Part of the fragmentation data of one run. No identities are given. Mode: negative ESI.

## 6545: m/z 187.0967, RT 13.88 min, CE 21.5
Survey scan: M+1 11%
tall, > 40 %: [187.097	125.096]
medium, 10–40 %: [159.892]
short, ≤ 10 %: [143.898	158.892	142.897	167.083	92.956	66.958]

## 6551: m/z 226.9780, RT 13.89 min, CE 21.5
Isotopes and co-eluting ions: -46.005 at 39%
tall, > 40 %: [112.984]
short, ≤ 10 %: [68.994	153.090	54.007	155.200]

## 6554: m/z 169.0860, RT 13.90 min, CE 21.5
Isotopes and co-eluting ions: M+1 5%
tall, > 40 %: [125.096	169.086]
medium, 10–40 %: [71.049]
short, ≤ 10 %: [107.884	128.027]

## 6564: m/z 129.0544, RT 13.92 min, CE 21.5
tall, > 40 %: [71.218]
medium, 10–40 %: [85.028	86.781	71.117]

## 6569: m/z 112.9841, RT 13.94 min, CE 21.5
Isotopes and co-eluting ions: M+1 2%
tall, > 40 %: [68.994]
short, ≤ 10 %: [112.984]

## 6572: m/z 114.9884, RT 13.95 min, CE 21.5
tall, > 40 %: [99.924	68.994]
short, ≤ 10 %: [97.930	95.890	110.923	66.933]

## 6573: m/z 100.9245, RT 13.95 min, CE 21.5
tall, > 40 %: [100.932]
medium, 10–40 %: [99.924	100.925]
short, ≤ 10 %: [101.023	100.023]

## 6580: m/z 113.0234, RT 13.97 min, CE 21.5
tall, > 40 %: [68.994]

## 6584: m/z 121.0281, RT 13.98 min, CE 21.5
tall, > 40 %: [121.028]
medium, 10–40 %: [71.217]
short, ≤ 10 %: [61.549	113.860	54.252]

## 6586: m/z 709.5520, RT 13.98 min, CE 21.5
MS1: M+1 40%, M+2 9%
tall, > 40 %: [288.292	709.552]
medium, 10–40 %: [241.217]
short, ≤ 10 %: [438.263]

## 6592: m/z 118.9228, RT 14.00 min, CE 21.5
tall, > 40 %: [118.923]
short, ≤ 10 %: [100.924]

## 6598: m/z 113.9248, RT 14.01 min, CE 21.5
tall, > 40 %: [68.994	69.998	113.925]
short, ≤ 10 %: [97.930]

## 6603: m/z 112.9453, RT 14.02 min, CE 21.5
tall, > 40 %: [68.994]

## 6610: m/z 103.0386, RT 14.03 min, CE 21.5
tall, > 40 %: [57.033]
medium, 10–40 %: [59.049	103.039]

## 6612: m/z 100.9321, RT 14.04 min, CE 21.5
tall, > 40 %: [100.932]
short, ≤ 10 %: [58.932]

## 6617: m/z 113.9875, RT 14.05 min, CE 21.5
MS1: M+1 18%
tall, > 40 %: [68.994	69.998]
medium, 10–40 %: [113.988]
short, ≤ 10 %: [97.930	91.913	55.956]

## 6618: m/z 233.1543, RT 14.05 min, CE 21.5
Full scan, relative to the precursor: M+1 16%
tall, > 40 %: [233.154]
short, ≤ 10 %: [188.942	83.049]

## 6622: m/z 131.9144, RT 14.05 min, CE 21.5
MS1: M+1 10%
tall, > 40 %: [115.919]
medium, 10–40 %: [99.924]
short, ≤ 10 %: [97.269	100.932	97.263	55.815	54.717	56.606	72.416	57.377]

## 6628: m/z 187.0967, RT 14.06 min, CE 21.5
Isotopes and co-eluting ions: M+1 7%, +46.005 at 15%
tall, > 40 %: [187.097	125.096]
medium, 10–40 %: [159.893	158.891	142.897	143.897]
short, ≤ 10 %: [87.954]

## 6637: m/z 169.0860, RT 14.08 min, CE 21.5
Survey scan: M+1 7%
tall, > 40 %: [125.096	169.086]
medium, 10–40 %: [71.049]
short, ≤ 10 %: [63.906]

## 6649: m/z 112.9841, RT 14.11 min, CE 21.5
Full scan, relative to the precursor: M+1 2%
tall, > 40 %: [68.994]
medium, 10–40 %: [112.984]

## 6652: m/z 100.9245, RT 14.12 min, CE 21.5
tall, > 40 %: [100.925]
medium, 10–40 %: [70.645]
short, ≤ 10 %: [95.805	70.234	60.500	52.444]

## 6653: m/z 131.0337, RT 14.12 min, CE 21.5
tall, > 40 %: [113.925	87.043]
medium, 10–40 %: [99.924	131.034	85.064	99.880]

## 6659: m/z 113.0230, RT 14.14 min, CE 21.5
tall, > 40 %: [68.994]

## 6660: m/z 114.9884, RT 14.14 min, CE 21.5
tall, > 40 %: [99.924	68.994]
short, ≤ 10 %: [114.989]

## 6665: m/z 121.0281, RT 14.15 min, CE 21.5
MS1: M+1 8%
tall, > 40 %: [121.028]
medium, 10–40 %: [70.801]
short, ≤ 10 %: [70.023	63.548	54.081]

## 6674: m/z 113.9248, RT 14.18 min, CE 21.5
tall, > 40 %: [68.994	69.998	113.925]
medium, 10–40 %: [97.930]
short, ≤ 10 %: [59.048]

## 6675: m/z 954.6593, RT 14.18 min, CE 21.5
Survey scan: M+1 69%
tall, > 40 %: [736.493	279.233]
medium, 10–40 %: [277.217]
short, ≤ 10 %: [279.204	476.282	474.262	627.713	358.813	97.003	72.946]

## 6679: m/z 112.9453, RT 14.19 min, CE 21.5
tall, > 40 %: [68.994]

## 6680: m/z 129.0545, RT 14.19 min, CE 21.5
tall, > 40 %: [97.265	85.028]
medium, 10–40 %: [54.254	114.380]

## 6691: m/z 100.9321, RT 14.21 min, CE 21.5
tall, > 40 %: [100.932]
medium, 10–40 %: [100.925	99.924]
short, ≤ 10 %: [100.903]

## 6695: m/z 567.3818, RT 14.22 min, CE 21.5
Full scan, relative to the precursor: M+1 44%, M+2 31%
tall, > 40 %: [567.383]
medium, 10–40 %: [521.339]
short, ≤ 10 %: [63.044	225.068	85.951]

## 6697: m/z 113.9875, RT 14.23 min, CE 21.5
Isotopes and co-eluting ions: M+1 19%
tall, > 40 %: [68.994	69.998]
medium, 10–40 %: [113.988	97.930]
short, ≤ 10 %: [59.013	69.972]

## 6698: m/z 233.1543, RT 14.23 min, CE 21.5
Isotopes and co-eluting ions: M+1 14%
tall, > 40 %: [233.154]
short, ≤ 10 %: [83.049	116.086	102.097]

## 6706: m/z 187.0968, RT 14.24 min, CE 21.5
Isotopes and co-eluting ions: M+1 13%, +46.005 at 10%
tall, > 40 %: [187.097	125.096]
medium, 10–40 %: [159.893	158.892	143.898]
short, ≤ 10 %: [142.897	113.925	52.035]

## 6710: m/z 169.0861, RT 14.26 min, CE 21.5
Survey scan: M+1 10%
tall, > 40 %: [125.096	169.086]
medium, 10–40 %: [97.267]
short, ≤ 10 %: [71.049	120.427	73.152	59.836	91.229	65.614	129.642	133.700]

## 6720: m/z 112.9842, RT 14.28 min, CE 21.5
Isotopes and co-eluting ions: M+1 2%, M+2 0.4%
tall, > 40 %: [68.994]
short, ≤ 10 %: [112.984]

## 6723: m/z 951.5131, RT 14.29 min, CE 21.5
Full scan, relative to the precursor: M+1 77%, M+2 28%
tall, > 40 %: [951.512]
medium, 10–40 %: [555.188]
short, ≤ 10 %: [905.507	936.475	475.468	535.781	700.749	77.901]

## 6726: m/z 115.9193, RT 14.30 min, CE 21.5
tall, > 40 %: [115.919]
medium, 10–40 %: [99.924]
short, ≤ 10 %: [97.264]

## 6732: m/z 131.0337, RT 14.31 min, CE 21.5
tall, > 40 %: [87.044	113.925	99.924	131.034]
medium, 10–40 %: [85.064]

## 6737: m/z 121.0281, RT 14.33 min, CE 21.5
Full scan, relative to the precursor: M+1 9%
tall, > 40 %: [121.028]
medium, 10–40 %: [70.949]
short, ≤ 10 %: [56.270	71.629	111.447	75.608	119.307]

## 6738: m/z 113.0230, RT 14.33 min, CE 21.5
tall, > 40 %: [68.994]

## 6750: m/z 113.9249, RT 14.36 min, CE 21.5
tall, > 40 %: [68.994	69.998	113.925]
short, ≤ 10 %: [97.930	72.909	82.938]

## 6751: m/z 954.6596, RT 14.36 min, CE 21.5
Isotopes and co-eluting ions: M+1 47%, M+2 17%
tall, > 40 %: [736.492	277.217	279.233]
short, ≤ 10 %: [516.241	521.444	82.928]

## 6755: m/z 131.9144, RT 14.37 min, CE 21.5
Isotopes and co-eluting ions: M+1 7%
tall, > 40 %: [115.919]
medium, 10–40 %: [99.924]
short, ≤ 10 %: [71.222	71.218	79.408	70.986	130.394	69.275	61.280	95.641	71.168]

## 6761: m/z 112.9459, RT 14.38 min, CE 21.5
tall, > 40 %: [68.994]

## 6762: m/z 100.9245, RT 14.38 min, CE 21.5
tall, > 40 %: [100.924]
short, ≤ 10 %: [71.879	81.968]

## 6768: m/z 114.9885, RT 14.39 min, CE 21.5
tall, > 40 %: [99.924	68.994]
short, ≤ 10 %: [114.989	97.930	71.049	59.057]

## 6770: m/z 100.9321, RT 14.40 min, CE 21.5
tall, > 40 %: [100.932]
short, ≤ 10 %: [53.895	75.891]

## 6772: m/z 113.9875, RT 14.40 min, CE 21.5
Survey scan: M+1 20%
tall, > 40 %: [68.994	69.998]
medium, 10–40 %: [113.988	70.913]
short, ≤ 10 %: [97.930	57.033	76.925	111.078]

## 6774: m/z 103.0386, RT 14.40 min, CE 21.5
tall, > 40 %: [57.033]
medium, 10–40 %: [103.039	59.049]

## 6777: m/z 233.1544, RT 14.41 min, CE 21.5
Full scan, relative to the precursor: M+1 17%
tall, > 40 %: [233.154]
short, ≤ 10 %: [219.051	83.049	106.126	192.937	121.926]

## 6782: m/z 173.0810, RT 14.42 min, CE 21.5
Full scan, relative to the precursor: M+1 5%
tall, > 40 %: [173.081	111.080]
medium, 10–40 %: [116.927]
short, ≤ 10 %: [115.919	59.012	99.924]

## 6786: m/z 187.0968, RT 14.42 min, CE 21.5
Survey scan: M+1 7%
tall, > 40 %: [187.097]
medium, 10–40 %: [125.096]
short, ≤ 10 %: [158.892	142.897	143.897	159.893	179.145]

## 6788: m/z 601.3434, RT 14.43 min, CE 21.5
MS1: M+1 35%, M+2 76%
tall, > 40 %: [565.366]
medium, 10–40 %: [71.222]
short, ≤ 10 %: [62.820	537.342	61.726	169.487	97.161]

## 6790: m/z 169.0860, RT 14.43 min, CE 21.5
tall, > 40 %: [125.096]
medium, 10–40 %: [169.086	70.905]
short, ≤ 10 %: [125.060	87.967]

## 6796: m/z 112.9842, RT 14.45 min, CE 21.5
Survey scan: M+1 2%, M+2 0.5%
tall, > 40 %: [68.994]
short, ≤ 10 %: [112.984]

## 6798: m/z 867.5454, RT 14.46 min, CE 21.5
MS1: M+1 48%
tall, > 40 %: [112.984]
medium, 10–40 %: [68.994]
short, ≤ 10 %: [391.196	511.086	664.399	103.102]

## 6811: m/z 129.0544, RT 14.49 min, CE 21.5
tall, > 40 %: [85.028	129.054	59.001]

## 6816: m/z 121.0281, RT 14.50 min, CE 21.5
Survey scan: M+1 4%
tall, > 40 %: [121.028]
medium, 10–40 %: [71.220]
short, ≤ 10 %: [90.268	63.066	84.033	89.591	57.436]

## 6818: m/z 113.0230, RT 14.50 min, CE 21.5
tall, > 40 %: [68.994]

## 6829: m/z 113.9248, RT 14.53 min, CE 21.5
tall, > 40 %: [68.994	69.998]
medium, 10–40 %: [113.925]

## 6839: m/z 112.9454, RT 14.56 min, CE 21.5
tall, > 40 %: [68.994]

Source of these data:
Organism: Solanum lycopersicum
Mass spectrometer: Thermo Q Exactive Plus Orbitrap
Preparation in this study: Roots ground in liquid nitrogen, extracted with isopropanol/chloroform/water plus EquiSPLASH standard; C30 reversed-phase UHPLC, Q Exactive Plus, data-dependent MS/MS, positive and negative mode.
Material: roots
Strain: Moneymaker
Treatment: hypoxia (48 h waterlogging)
Extract: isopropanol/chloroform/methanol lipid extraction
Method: C30 reversed phase, negative mode
Study: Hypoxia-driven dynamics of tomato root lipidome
